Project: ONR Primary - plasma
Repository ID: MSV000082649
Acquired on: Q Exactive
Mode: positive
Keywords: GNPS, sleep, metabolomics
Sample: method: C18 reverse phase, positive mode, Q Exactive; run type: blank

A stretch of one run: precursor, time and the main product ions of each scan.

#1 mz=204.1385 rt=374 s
72.9374:5 113.9637:100 131.9744:44 154.9907:9 189.1138:2 204.1385:74

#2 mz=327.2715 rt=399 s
77.0055:10 95.0158:100 102.0677:6 233.8833:6 289.3533:7 327.2741:24

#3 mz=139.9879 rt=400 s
56.9652:5 57.9352:14 67.9352:4 72.9374:6 74.0967:33 98.9613:10 114.0889:3 116.9719:100

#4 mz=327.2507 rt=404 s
77.0056:10 88.0713:5 95.0160:100 111.9914:5 199.1301:6 327.2476:96

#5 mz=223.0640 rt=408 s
53.0089:13 116.9191:17 117.1415:15 131.9613:15 136.1815:19 223.0636:100

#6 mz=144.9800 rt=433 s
62.9295:20 103.9556:15 121.9662:100 144.9823:3

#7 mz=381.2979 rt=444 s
76.9607:72 100.0046:67 129.0476:100 145.0434:86 310.7732:82

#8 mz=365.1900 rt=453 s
52.9165:5 57.0703:41 253.0845:9 281.1191:12 283.1318:9 299.1328:11 301.1453:100 309.1481:43 319.1575:60 323.2025:9

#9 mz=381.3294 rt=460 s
60.0654:5 62.8958:5 109.1007:8 126.0912:7 129.0477:7 145.0427:13 158.8308:6 319.7499:7 381.3298:100

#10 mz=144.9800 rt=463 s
62.9295:18 103.9556:13 121.9662:100 144.9822:4

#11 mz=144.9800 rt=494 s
62.9295:18 103.9557:14 121.9663:100 144.9823:3

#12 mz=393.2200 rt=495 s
63.9846:5 102.0315:6 172.9633:7 307.1353:12 309.1506:23 311.1676:11 327.1612:12 329.1776:100 330.1808:8 347.1888:40 358.0369:7

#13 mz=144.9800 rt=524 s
62.9294:20 103.9555:15 121.9661:100 144.9821:3

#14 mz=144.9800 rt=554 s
62.9295:20 103.9555:14 121.9661:100 144.9822:3

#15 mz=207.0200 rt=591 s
57.9062:2 89.9922:3 115.9641:100 133.9747:40 156.9901:3 165.9910:6 184.0021:19

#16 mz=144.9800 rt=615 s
62.9296:17 103.9555:14 120.9656:3 121.9662:100

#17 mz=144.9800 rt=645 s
62.9295:18 103.9556:14 120.9651:3 121.9662:100

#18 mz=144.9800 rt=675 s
62.9295:21 103.9557:16 121.9662:100 144.9821:2

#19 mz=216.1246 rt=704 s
67.8930:5 134.0713:13 148.0866:7 175.0986:10 216.1265:100

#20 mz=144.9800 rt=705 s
62.9294:23 103.9556:21 121.9661:100 144.9821:3

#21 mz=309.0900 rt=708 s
90.9767:3 121.9662:3 138.9926:4 186.9921:4 204.0196:4 210.0086:5 227.0352:11 228.0193:11 229.0150:12 251.0349:3 268.0618:100 269.0654:5 309.0886:11

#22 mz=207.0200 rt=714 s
83.0606:3 115.9642:100 116.9720:4 124.0869:6 133.9747:32 148.0872:5 156.9911:4 165.1138:10 165.9912:8 166.0977:2 184.0017:11
